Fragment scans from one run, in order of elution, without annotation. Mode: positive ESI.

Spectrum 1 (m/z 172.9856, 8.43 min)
{"mass": [96.9622, 108.9518, 129.0013, 140.9568, 141.0025, 141.0359, 147.9507, 154.9747, 155.0089, 155.1049, 155.1903, 157.0294, 159.0105, 172.9841],
 "int": [82, 13, 55, 122, 515, 64, 134, 160, 34, 68, 17, 24, 19, 999]}

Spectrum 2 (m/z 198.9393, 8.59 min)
{"mass": [84.9594, 88.9537, 116.9311, 120.9530, 122.9023, 124.9371, 134.9439, 136.9758, 138.9700, 140.9609, 144.9555, 148.9565, 150.9639, 150.9979, 152.9005, 156.9251, 163.0179, 166.9571, 180.8633, 180.9045, 180.9707, 180.9854],
 "int": [999, 170, 159, 198, 148, 264, 534, 137, 340, 183, 133, 116, 673, 414, 259, 141, 162, 380, 149, 244, 177, 115]}

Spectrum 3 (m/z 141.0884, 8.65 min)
{"mass": [79.0110, 79.0568, 90.9511, 96.9605, 97.9664, 105.9546, 106.9604, 108.9745, 109.0241, 109.0657, 109.1363, 112.9223, 112.9856, 114.1379, 122.9975, 124.9825, 127.0320, 141.0888],
 "int": [119, 107, 143, 11, 95, 23, 17, 97, 512, 11, 37, 63, 54, 12, 33, 34, 62, 999]}

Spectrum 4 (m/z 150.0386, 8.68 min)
{"mass": [71.9254, 76.9794, 84.9587, 85.9616, 86.9509, 86.9619, 87.9587, 89.9821, 93.9628, 102.0161, 102.9463, 116.9837, 117.9368, 117.9711, 117.9892, 119.0079, 119.9862, 120.9557, 131.9580, 132.0293, 133.9491, 150.0373],
 "int": [58, 61, 448, 233, 98, 120, 133, 70, 62, 211, 201, 358, 101, 340, 999, 78, 216, 75, 62, 150, 100, 767]}

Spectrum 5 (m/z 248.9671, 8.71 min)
{"mass": [141.9825, 142.9064, 184.9287, 188.9169, 189.0427, 198.9391, 198.9926, 199.1606, 202.9316, 216.9034, 216.9418, 217.0476, 223.9570, 230.8884, 230.9074, 230.9597, 231.0062, 232.2529, 232.9977, 234.8150, 234.8364, 248.9660],
 "int": [34, 45, 84, 61, 93, 66, 31, 19, 25, 62, 29, 21, 106, 254, 72, 209, 47, 17, 62, 40, 20, 999]}

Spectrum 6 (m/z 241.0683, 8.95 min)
{"mass": [80.9152, 96.9344, 125.0169, 130.9467, 162.9704, 176.9070, 176.9466, 180.9709, 181.0443, 181.0820, 184.8985, 190.9387, 190.9707, 204.9449, 204.9883, 208.9084, 208.9474, 216.9352, 222.9148, 222.9603, 226.1422, 226.9569],
 "int": [183, 187, 427, 496, 434, 999, 353, 273, 219, 508, 453, 533, 240, 207, 324, 434, 621, 346, 642, 389, 746, 526]}

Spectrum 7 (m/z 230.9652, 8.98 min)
{"mass": [84.9590, 86.9523, 97.0462, 98.9835, 99.9954, 150.9614, 156.8911, 160.9352, 166.9387, 166.9577, 166.9968, 173.0424, 180.9736, 180.9840, 181.0099, 182.9221, 182.9520, 194.9205, 198.9406, 202.9150, 212.9442, 212.9998],
 "int": [999, 149, 102, 157, 128, 239, 920, 227, 210, 384, 344, 212, 381, 328, 319, 95, 107, 148, 433, 122, 381, 102]}

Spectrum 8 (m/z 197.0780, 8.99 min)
{"mass": [56.9391, 84.9604, 103.0134, 106.9802, 119.0098, 132.9010, 133.0231, 134.9203, 135.0257, 135.0434, 136.9177, 146.9568, 147.0144, 147.0384, 150.9944, 152.0465, 161.0199, 164.9428, 164.9690, 178.9779, 179.1055, 182.9848],
 "int": [260, 305, 218, 407, 307, 359, 290, 235, 300, 397, 184, 406, 191, 999, 389, 219, 330, 243, 321, 200, 280, 221]}

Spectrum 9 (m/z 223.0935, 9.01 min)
{"mass": [56.9632, 84.9603, 87.0297, 104.9882, 108.0177, 138.9791, 141.0220, 158.9751, 158.9980, 162.9077, 163.0119, 172.9343, 177.0867, 186.9654, 190.9408, 190.9770, 191.0001, 194.9176, 196.9119, 204.9860, 205.0360, 223.0945],
 "int": [350, 594, 429, 377, 259, 308, 227, 198, 287, 202, 276, 999, 203, 236, 459, 280, 309, 295, 494, 953, 185, 433]}

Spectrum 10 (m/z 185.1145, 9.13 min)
{"mass": [59.0473, 73.0475, 84.9566, 88.9519, 93.0702, 95.0493, 106.9694, 116.9311, 120.9608, 121.0016, 122.9652, 127.0025, 131.0011, 136.9834, 142.9402, 148.9561, 152.9088, 152.9788, 153.0293, 156.8882, 166.9873, 185.1145],
 "int": [140, 145, 348, 273, 229, 300, 339, 98, 127, 89, 249, 152, 79, 999, 87, 219, 406, 513, 268, 143, 169, 639]}

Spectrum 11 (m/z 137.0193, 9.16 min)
{"mass": [56.9331, 56.9635, 60.9372, 60.9858, 62.9347, 67.0502, 68.9960, 72.9336, 72.9834, 74.0141, 75.0019, 77.0050, 84.9589, 86.9592, 88.9986, 90.9474, 104.9900, 106.9743, 106.9927, 118.9296, 119.0089, 124.9825],
 "int": [157, 250, 230, 233, 141, 92, 140, 92, 131, 165, 106, 88, 234, 358, 999, 184, 233, 183, 95, 366, 846, 89]}

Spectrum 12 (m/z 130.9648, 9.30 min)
{"mass": [56.9414, 84.9594, 84.9945, 85.0266, 86.9731, 92.9491, 100.9300, 102.9499, 114.9705, 130.9650],
 "int": [24, 999, 21, 26, 63, 64, 50, 49, 51, 193]}

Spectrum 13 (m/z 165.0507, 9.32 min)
{"mass": [56.9419, 68.9817, 74.9500, 86.9520, 87.0193, 88.9683, 88.9977, 100.9314, 101.0070, 103.0148, 109.0974, 116.9910, 117.0293, 119.0101, 120.9526, 131.9480, 132.9010, 132.9589, 132.9895, 133.0224, 147.0027, 147.0387],
 "int": [420, 237, 62, 360, 73, 999, 46, 685, 400, 53, 38, 67, 79, 39, 36, 39, 57, 145, 43, 119, 67, 66]}

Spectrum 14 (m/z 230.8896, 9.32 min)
{"mass": [84.9569, 134.9729, 158.0351, 167.1035, 180.9526, 180.9684, 181.0084, 186.8992, 198.9061, 198.9395, 198.9856, 199.0230, 199.0439, 199.9748, 202.8882, 212.9464, 212.9778, 213.0011, 214.9539, 216.9511, 221.9163, 230.8881],
 "int": [113, 90, 66, 82, 197, 62, 96, 172, 96, 777, 650, 186, 102, 58, 144, 166, 95, 191, 97, 63, 141, 999]}

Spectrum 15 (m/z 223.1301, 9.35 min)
{"mass": [84.9557, 112.9923, 126.9655, 127.9534, 128.9475, 136.9180, 142.9783, 144.8914, 153.0216, 154.9748, 158.9568, 161.0309, 162.1171, 172.9348, 172.9533, 176.9191, 190.9445, 190.9697, 194.1134, 204.9240, 204.9785, 205.0806],
 "int": [484, 435, 331, 237, 313, 608, 273, 259, 402, 236, 252, 317, 316, 834, 339, 198, 999, 316, 573, 220, 435, 557]}

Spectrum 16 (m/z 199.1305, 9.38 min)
{"mass": [78.9849, 84.9605, 105.0094, 120.9557, 120.9863, 121.9542, 123.0792, 126.9639, 133.0058, 135.9484, 136.9835, 140.9601, 142.9976, 149.0190, 151.0020, 154.9488, 166.9408, 166.9571, 166.9933, 180.9755, 181.0070, 199.1297],
 "int": [127, 562, 57, 104, 60, 145, 137, 94, 65, 251, 131, 66, 79, 93, 72, 139, 71, 165, 109, 165, 77, 999]}

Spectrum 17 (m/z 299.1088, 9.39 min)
{"mass": [83.0484, 127.0350, 128.9641, 139.0970, 190.1048, 195.0613, 213.0737, 230.9104, 233.9484, 234.9927, 235.0859, 235.9610, 236.9385, 241.9186, 244.1498, 248.9517, 248.9737, 254.9818, 262.9626, 268.8945, 281.1303, 299.1108],
 "int": [131, 77, 77, 137, 66, 367, 589, 54, 89, 64, 74, 53, 46, 212, 65, 58, 57, 113, 79, 73, 78, 999]}

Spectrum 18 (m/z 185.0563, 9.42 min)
{"mass": [56.9632, 60.9846, 88.9526, 104.9565, 118.9706, 121.9933, 122.9663, 123.0192, 124.0068, 127.0025, 127.9609, 134.9602, 135.0187, 136.9840, 141.9431, 152.9786, 153.0312, 154.9968, 156.8866, 166.9343, 166.9915, 181.9042],
 "int": [118, 87, 148, 266, 67, 62, 228, 269, 118, 65, 95, 93, 437, 999, 219, 287, 147, 95, 88, 125, 160, 71]}

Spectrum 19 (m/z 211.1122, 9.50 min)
{"mass": [58.9606, 84.9594, 116.9757, 131.0107, 132.9679, 134.0631, 140.9581, 145.0092, 147.0056, 148.9302, 160.9899, 161.0189, 162.1186, 162.9811, 163.9786, 166.9394, 167.0718, 172.9330, 178.9588, 178.9740, 192.9355, 192.9917],
 "int": [381, 652, 171, 627, 161, 207, 519, 233, 582, 255, 332, 999, 324, 775, 236, 235, 122, 184, 466, 457, 213, 217]}

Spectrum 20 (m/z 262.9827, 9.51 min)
{"mass": [119.0827, 124.9377, 137.0160, 156.8898, 174.8830, 186.8948, 198.9420, 207.0313, 208.9285, 212.9720, 226.9626, 230.8895, 230.9673, 230.9990, 231.0434, 234.9348, 244.9326, 244.9709, 244.9869, 245.1091, 246.9867, 254.2108],
 "int": [120, 194, 203, 98, 126, 69, 667, 29, 132, 125, 31, 700, 999, 280, 182, 62, 334, 520, 339, 321, 105, 150]}

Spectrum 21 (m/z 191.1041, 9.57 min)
{"mass": [51.0071, 53.0382, 58.0656, 84.9574, 98.9834, 100.9923, 113.0109, 114.9659, 126.9441, 128.9425, 130.9231, 130.9976, 131.9228, 131.9707, 136.0745, 141.0226, 143.0004, 158.9591, 159.0493, 161.0322, 162.9254, 172.9321],
 "int": [151, 159, 182, 281, 134, 252, 299, 171, 109, 239, 73, 150, 106, 69, 75, 146, 145, 156, 128, 157, 100, 999]}

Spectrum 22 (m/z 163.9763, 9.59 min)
{"mass": [55.9332, 57.0676, 85.9447, 85.9626, 88.9747, 89.9404, 96.9928, 101.9405, 104.9627, 113.9406, 117.9867, 128.0895, 130.9640, 131.9567, 132.0354, 132.9589, 133.9639, 134.0952, 146.0051, 146.0433, 154.9522, 163.9760],
 "int": [61, 30, 37, 22, 25, 64, 38, 156, 51, 79, 78, 25, 43, 803, 43, 334, 135, 72, 52, 27, 82, 999]}

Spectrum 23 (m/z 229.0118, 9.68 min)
{"mass": [67.0542, 105.0346, 106.9809, 112.9007, 118.9226, 132.9008, 138.9086, 146.9564, 150.9387, 150.9697, 155.9322, 169.0542, 178.9743, 183.0322, 189.9194, 196.9839, 197.0380, 197.0621, 208.0381, 208.9803, 210.8771, 210.9937],
 "int": [105, 313, 119, 107, 197, 78, 88, 201, 187, 184, 195, 134, 999, 105, 286, 473, 199, 150, 288, 136, 88, 378]}

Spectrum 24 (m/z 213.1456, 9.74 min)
{"mass": [55.9341, 57.0314, 80.0230, 83.0187, 84.9595, 103.0165, 116.9333, 122.0568, 133.0052, 133.0282, 134.9394, 134.9679, 138.9191, 163.0141, 164.9743, 166.9099, 176.9942, 177.0313, 177.9782, 180.9736, 182.9315, 186.9837],
 "int": [134, 180, 137, 209, 999, 240, 150, 301, 293, 137, 332, 185, 222, 582, 209, 102, 116, 244, 150, 356, 113, 156]}

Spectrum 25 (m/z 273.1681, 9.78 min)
{"mass": [56.9648, 84.9610, 84.9955, 88.9552, 94.0627, 117.0020, 164.8741, 166.0463, 166.8925, 194.9542, 195.0852, 198.1312, 208.9483, 209.9201, 214.9358, 222.9342, 223.0271, 229.9115, 236.9439, 242.8704, 264.8369, 273.1660],
 "int": [68, 191, 25, 65, 164, 100, 93, 147, 23, 32, 53, 26, 32, 37, 120, 59, 26, 66, 40, 136, 150, 999]}

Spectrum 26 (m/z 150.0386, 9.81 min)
{"mass": [55.9341, 84.9592, 85.9641, 87.9585, 89.9391, 102.9443, 104.9616, 116.9859, 117.9724, 117.9897, 119.9871, 121.0097, 131.9390, 133.0444, 150.0399],
 "int": [22, 304, 86, 36, 23, 37, 50, 432, 276, 999, 149, 35, 32, 38, 435]}

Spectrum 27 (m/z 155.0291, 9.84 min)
{"mass": [62.9823, 64.9975, 75.0023, 76.9975, 84.9585, 88.0038, 88.9784, 90.9031, 92.9927, 95.0087, 106.9521, 107.0842, 120.0050, 123.0024, 124.9650, 137.0084, 137.0939],
 "int": [32, 25, 75, 55, 65, 35, 29, 59, 195, 999, 68, 32, 24, 69, 107, 33, 22]}

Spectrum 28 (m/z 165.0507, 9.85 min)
{"mass": [55.9352, 56.9420, 68.9816, 74.9536, 84.9597, 86.9521, 88.9674, 100.9321, 101.0078, 102.0169, 103.0136, 106.0105, 116.9901, 117.0310, 125.9369, 126.0512, 130.9425, 131.9436, 132.9020, 135.0386, 146.9591, 147.0395],
 "int": [42, 440, 463, 40, 69, 549, 999, 841, 380, 37, 155, 49, 39, 70, 53, 34, 39, 35, 100, 41, 77, 80]}

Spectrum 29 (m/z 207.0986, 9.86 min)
{"mass": [84.9594, 111.0087, 112.9896, 126.9600, 128.9452, 128.9651, 132.9613, 142.9372, 142.9788, 148.9544, 156.9616, 174.9096, 174.9564, 180.0744, 187.9718, 188.9470, 191.8082, 207.1004],
 "int": [999, 245, 342, 182, 149, 441, 281, 965, 592, 177, 139, 69, 93, 489, 243, 496, 47, 310]}

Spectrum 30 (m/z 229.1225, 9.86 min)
{"mass": [150.9426, 150.9682, 178.9556, 182.9976, 183.2123, 194.9141, 196.9162, 196.9498, 196.9935, 197.0216, 200.9899, 201.2397, 210.9826, 211.1038, 211.1323, 212.9509, 213.0390, 219.9464, 219.9656, 229.1211],
 "int": [12, 15, 8, 33, 6, 41, 40, 14, 62, 10, 14, 11, 13, 16, 6, 25, 24, 30, 11, 999]}

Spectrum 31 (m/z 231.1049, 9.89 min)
{"mass": [61.0378, 84.9596, 97.0485, 124.9395, 138.9599, 141.0739, 145.0333, 156.8883, 159.0845, 166.9608, 166.9922, 167.0350, 171.0701, 180.9052, 180.9732, 181.0040, 182.9348, 185.1018, 186.0912, 198.9389, 213.0022, 231.1086],
 "int": [94, 999, 139, 107, 131, 169, 142, 410, 144, 203, 78, 103, 96, 81, 506, 88, 225, 323, 72, 410, 70, 446]}

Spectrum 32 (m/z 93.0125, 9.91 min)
{"mass": [60.9845, 60.9974, 61.0283, 62.9842, 75.0004, 84.9595, 93.0129],
 "int": [74, 11, 49, 68, 126, 188, 999]}

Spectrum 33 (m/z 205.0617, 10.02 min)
{"mass": [84.9582, 90.9578, 106.9508, 108.9527, 122.9696, 124.9655, 130.8822, 138.9797, 140.9580, 152.9771, 154.9737, 156.9112, 156.9895, 158.9669, 168.9923, 172.9303, 172.9844, 174.9510, 186.9982, 188.9724, 190.9528, 205.0579],
 "int": [131, 52, 37, 46, 81, 124, 33, 55, 63, 111, 999, 40, 56, 41, 308, 38, 279, 64, 88, 55, 48, 48]}

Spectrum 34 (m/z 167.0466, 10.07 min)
{"mass": [56.9403, 56.9649, 56.9986, 58.9419, 59.0086, 62.9819, 70.9837, 72.9871, 84.9598, 88.9527, 90.9700, 102.9318, 103.0066, 104.9504, 105.0087, 116.9497, 122.9636, 133.0128, 133.0240, 135.0205, 136.9833, 149.0452],
 "int": [43, 72, 61, 170, 61, 101, 113, 53, 999, 396, 46, 117, 47, 172, 83, 70, 55, 42, 45, 46, 79, 110]}

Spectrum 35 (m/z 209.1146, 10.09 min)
{"mass": [69.0679, 74.0665, 74.9308, 84.9603, 99.9525, 130.9617, 132.9603, 148.9288, 149.0000, 149.0925, 158.9815, 160.9231, 161.0357, 162.9350, 170.9359, 171.9665, 173.0045, 176.9621, 177.0340, 178.9341, 190.9628, 209.1181],
 "int": [259, 274, 89, 539, 354, 109, 128, 236, 248, 221, 484, 159, 314, 244, 198, 111, 105, 700, 144, 143, 151, 999]}

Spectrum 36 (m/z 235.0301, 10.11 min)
{"mass": [68.9819, 84.9576, 99.0127, 111.0803, 116.8929, 125.1052, 127.0034, 131.0420, 149.0434, 164.9224, 167.0528, 170.9312, 172.9951, 173.0290, 188.9418, 189.0268, 190.9414, 198.9414, 205.0394, 216.9414, 217.0205, 235.0301],
 "int": [141, 218, 102, 83, 82, 87, 136, 148, 73, 160, 192, 152, 332, 346, 77, 111, 70, 128, 87, 989, 999, 236]}

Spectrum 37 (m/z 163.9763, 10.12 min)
{"mass": [78.9833, 84.9593, 89.9398, 99.9301, 101.9372, 103.9563, 113.9372, 115.9683, 117.9697, 118.9403, 130.9632, 131.9528, 132.0031, 132.0149, 132.9567, 133.0313, 146.0396, 147.9615, 154.9724, 155.9750, 158.9974, 163.9759],
 "int": [108, 146, 58, 92, 132, 173, 61, 68, 79, 141, 114, 520, 55, 83, 177, 102, 69, 52, 79, 64, 58, 999]}

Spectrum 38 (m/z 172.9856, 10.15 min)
{"mass": [78.9638, 84.0424, 109.1008, 111.0395, 111.0727, 112.9899, 124.9671, 130.9618, 140.9201, 140.9569, 141.0018, 141.0554, 144.9160, 144.9321, 144.9604, 147.9562, 154.9755, 155.1032, 155.9220, 158.9218, 172.9857],
 "int": [84, 12, 79, 111, 6, 65, 53, 13, 22, 108, 210, 9, 39, 7, 55, 84, 295, 97, 68, 25, 999]}

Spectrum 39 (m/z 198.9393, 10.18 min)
{"mass": [56.9656, 73.0450, 84.9597, 88.9548, 105.0074, 117.0290, 119.0102, 120.9515, 121.0025, 122.9660, 124.9385, 135.0200, 136.9821, 150.0911, 150.9646, 150.9939, 157.9216, 158.9132, 166.9557, 166.9959, 180.9009, 180.9776],
 "int": [80, 45, 999, 155, 317, 132, 119, 349, 98, 83, 56, 179, 88, 56, 325, 74, 104, 88, 164, 164, 85, 60]}

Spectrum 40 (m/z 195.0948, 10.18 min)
{"mass": [55.9338, 60.9863, 84.9593, 96.9364, 110.0615, 116.9840, 133.0489, 138.9632, 147.0212, 148.9567, 149.0061, 156.9223, 163.0599, 164.0643, 176.9475, 177.0332],
 "int": [21, 59, 999, 23, 35, 48, 278, 23, 103, 21, 51, 32, 710, 41, 21, 83]}

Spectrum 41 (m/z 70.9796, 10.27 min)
{"mass": [56.9661, 70.9808],
 "int": [636, 999]}

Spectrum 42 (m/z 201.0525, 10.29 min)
{"mass": [67.0521, 83.0491, 86.9525, 96.9205, 101.0562, 119.0074, 122.9488, 127.1145, 136.9310, 140.9281, 146.9773, 147.1168, 149.9521, 153.0034, 154.9982, 157.9620, 169.0057, 169.0282, 181.9017, 183.0060, 183.0298, 185.1082],
 "int": [209, 281, 131, 266, 234, 125, 201, 100, 999, 205, 205, 282, 268, 88, 108, 114, 90, 266, 171, 437, 221, 129]}

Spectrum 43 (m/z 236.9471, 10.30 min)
{"mass": [84.9617, 103.0732, 165.0509, 165.0845, 172.9885, 177.0897, 180.0531, 186.9998, 190.9437, 190.9866, 191.0203, 204.8855, 204.9599, 205.0024, 218.9263, 218.9532, 218.9821, 219.0180, 219.0435, 220.9025, 220.9290, 236.9452],
 "int": [137, 246, 99, 14, 116, 67, 82, 350, 120, 25, 86, 168, 466, 484, 184, 123, 108, 52, 119, 146, 32, 999]}

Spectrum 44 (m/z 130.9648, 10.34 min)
{"mass": [54.9456, 75.0007, 80.9721, 84.9591, 84.9912, 86.9732, 100.9292, 112.9875, 113.0237, 114.9664, 115.9640, 130.9639],
 "int": [50, 50, 77, 999, 27, 279, 64, 72, 29, 38, 94, 746]}

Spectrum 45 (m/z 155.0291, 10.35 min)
{"mass": [60.9864, 64.9966, 71.9574, 75.0008, 76.9987, 90.9023, 92.9929, 95.0082, 96.0118, 106.9523, 110.0720, 123.0045, 124.9371, 124.9623, 126.9512, 130.9350],
 "int": [44, 63, 42, 161, 101, 60, 132, 999, 24, 33, 20, 234, 28, 108, 33, 32]}

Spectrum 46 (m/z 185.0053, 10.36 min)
{"mass": [58.9604, 60.9865, 68.9780, 74.9959, 83.0482, 102.9687, 105.0089, 110.9599, 120.9543, 121.0037, 122.9695, 135.0202, 136.9843, 137.0387, 140.9205, 141.9531, 143.9720, 148.9604, 152.9792, 153.0407, 166.9962, 167.0383],
 "int": [188, 26, 46, 207, 35, 178, 116, 73, 299, 274, 594, 492, 999, 146, 204, 115, 102, 86, 144, 65, 249, 23]}

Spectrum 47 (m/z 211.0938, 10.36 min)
{"mass": [84.9588, 123.0401, 160.9418, 161.0149, 166.9386, 166.9641, 178.9056, 178.9641, 178.9848, 179.0353, 183.0215, 187.9635, 192.9371, 192.9706, 193.0421, 193.0859, 194.8071, 196.9102, 204.1984, 211.0942],
 "int": [34, 31, 62, 28, 52, 8, 53, 6, 39, 8, 9, 15, 76, 27, 103, 34, 8, 15, 6, 999]}

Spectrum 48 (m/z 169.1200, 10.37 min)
{"mass": [60.9375, 60.9867, 78.9638, 78.9835, 84.9587, 88.9982, 90.9472, 93.0099, 93.9727, 97.9431, 104.0121, 104.9913, 106.9420, 107.0157, 108.9731, 118.9191, 119.0082, 126.9656, 133.0242, 136.9329, 151.0273, 151.1138],
 "int": [49, 48, 87, 121, 134, 279, 51, 56, 35, 51, 64, 94, 84, 95, 169, 173, 999, 55, 550, 129, 43, 34]}

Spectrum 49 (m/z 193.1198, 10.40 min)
{"mass": [56.9662, 60.0462, 84.9596, 85.9852, 96.9369, 100.9333, 108.9230, 114.9682, 116.9178, 119.0043, 128.9536, 131.0074, 132.9616, 132.9870, 134.9443, 142.9740, 156.9407, 161.0222, 162.8950, 164.9440, 179.0322, 193.1207],
 "int": [194, 227, 529, 87, 147, 104, 137, 90, 81, 113, 87, 999, 120, 78, 86, 123, 88, 103, 130, 134, 89, 192]}

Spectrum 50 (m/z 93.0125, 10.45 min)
{"mass": [61.0260, 61.0679, 68.9778, 75.0020, 75.0309, 80.9919, 84.9579, 93.0111],
 "int": [276, 9, 18, 171, 6, 35, 83, 999]}

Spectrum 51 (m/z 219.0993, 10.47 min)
{"mass": [84.9567, 85.0682, 108.9698, 109.0020, 111.9585, 124.9722, 136.9827, 140.9593, 143.0518, 154.9702, 156.9880, 168.9917, 169.0173, 172.8640, 172.8895, 173.0090, 173.0453, 173.0819, 186.9509, 188.9377],
 "int": [531, 82, 591, 24, 183, 649, 81, 599, 166, 217, 286, 999, 384, 719, 105, 317, 685, 57, 351, 362]}

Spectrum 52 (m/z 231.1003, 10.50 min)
{"mass": [55.0523, 84.9593, 86.9732, 97.0121, 124.9369, 129.0007, 153.0599, 154.9498, 156.8890, 158.0363, 164.9832, 166.9577, 168.9985, 170.9595, 180.9739, 181.0073, 182.9337, 194.9885, 198.9385, 198.9851, 201.7744, 212.9420],
 "int": [145, 861, 123, 120, 478, 143, 161, 455, 474, 301, 157, 417, 142, 137, 999, 153, 144, 129, 203, 271, 150, 228]}

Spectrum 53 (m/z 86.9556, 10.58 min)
{"mass": [56.9398, 56.9603, 58.9660, 58.9898, 69.9337, 72.0062, 79.0098, 85.0939],
 "int": [672, 165, 999, 38, 419, 357, 243, 204]}

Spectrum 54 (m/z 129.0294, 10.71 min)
{"mass": [56.9420, 69.0673, 84.9578, 97.0042, 98.9845, 99.0038, 100.9323, 101.0055, 101.0823, 109.0211, 109.8490, 129.0294],
 "int": [65, 17, 58, 140, 49, 7, 205, 6, 7, 176, 7, 999]}

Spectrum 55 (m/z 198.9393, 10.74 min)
{"mass": [66.9353, 83.0197, 88.9448, 134.9436, 137.0365, 150.9513, 152.9550, 154.0490, 154.9607, 166.9625, 166.9841, 167.0483, 167.8997, 178.9132, 179.1691, 180.9512, 180.9787, 181.0116, 181.0328, 184.9528, 189.9555, 198.9382],
 "int": [17, 17, 37, 50, 96, 84, 20, 69, 48, 202, 201, 138, 14, 20, 10, 114, 51, 162, 227, 64, 139, 999]}

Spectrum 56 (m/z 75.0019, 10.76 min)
{"mass": [62.9799, 65.9146, 65.9777, 65.9931, 71.7614, 75.0008],
 "int": [215, 26, 237, 46, 22, 999]}

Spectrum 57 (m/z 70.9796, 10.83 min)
{"mass": [70.9428, 70.9807, 71.0128, 71.0489, 71.0920, 71.2562],
 "int": [28, 161, 10, 999, 7, 10]}

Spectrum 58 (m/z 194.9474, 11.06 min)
{"mass": [60.0430, 84.9602, 98.9771, 116.9847, 129.0680, 130.9653, 132.8575, 144.9747, 144.9931, 147.0184, 148.9740, 148.9987, 149.0100, 162.9294, 162.9469, 162.9915, 163.0594, 176.9061, 177.0293, 177.0880],
 "int": [59, 379, 32, 198, 87, 408, 48, 81, 24, 51, 130, 153, 142, 54, 44, 999, 213, 21, 210, 48]}

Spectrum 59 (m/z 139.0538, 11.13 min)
{"mass": [77.0168, 88.9534, 92.9452, 95.0077, 106.9629, 107.0285, 111.0514, 113.9798, 120.9535, 121.0024, 121.0451, 121.0977, 122.9772, 125.0370, 129.9290, 129.9498, 133.1010, 139.0556],
 "int": [94, 109, 25, 93, 130, 898, 55, 139, 62, 91, 187, 64, 105, 19, 79, 23, 73, 999]}

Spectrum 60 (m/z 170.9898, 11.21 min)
{"mass": [67.0541, 74.9981, 88.9532, 90.9939, 92.9476, 95.0309, 96.9609, 102.9248, 104.9637, 105.0093, 119.0060, 120.9485, 121.0048, 122.9688, 123.0221, 133.0258, 135.0217, 135.1081, 138.9634, 139.0116, 152.9813, 153.0330],
 "int": [80, 43, 68, 120, 93, 31, 34, 32, 104, 60, 51, 53, 999, 226, 104, 40, 136, 28, 121, 162, 296, 75]}

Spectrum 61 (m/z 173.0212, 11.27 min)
{"mass": [78.9649, 82.9435, 106.9511, 108.9477, 127.0719, 127.9566, 129.0033, 140.9109, 140.9523, 140.9776, 141.0007, 141.0196, 141.0556, 142.9530, 154.9750, 155.1428, 156.0634, 156.9464, 156.9924, 159.0103, 166.9374, 173.0223],
 "int": [60, 9, 27, 22, 28, 18, 31, 16, 42, 59, 104, 91, 60, 83, 235, 29, 60, 115, 7, 26, 13, 999]}

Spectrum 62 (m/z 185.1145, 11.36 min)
{"mass": [79.0506, 82.9767, 88.9522, 95.0938, 104.9722, 105.0079, 106.9731, 108.9596, 120.9634, 121.0046, 122.9689, 124.9684, 133.0258, 134.9571, 135.0180, 136.9838, 139.0042, 150.9174, 152.9739, 153.0321, 166.9929, 185.1150],
 "int": [110, 120, 233, 257, 277, 316, 219, 113, 528, 619, 500, 156, 136, 151, 677, 999, 230, 258, 170, 523, 281, 142]}

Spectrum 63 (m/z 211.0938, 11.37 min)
{"mass": [68.9825, 84.9596, 100.9877, 116.9313, 131.0078, 134.9663, 144.9384, 145.0306, 146.9994, 147.0379, 149.0576, 152.9813, 156.9463, 160.9751, 161.0218, 166.9380, 176.0299, 178.9107, 178.9562, 179.0244, 192.8856, 192.9332],
 "int": [227, 612, 291, 432, 399, 481, 519, 165, 210, 715, 156, 260, 252, 160, 776, 999, 522, 198, 636, 236, 367, 926]}

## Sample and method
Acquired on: 6545 Q-TOF LC/MS
Run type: blank
Study: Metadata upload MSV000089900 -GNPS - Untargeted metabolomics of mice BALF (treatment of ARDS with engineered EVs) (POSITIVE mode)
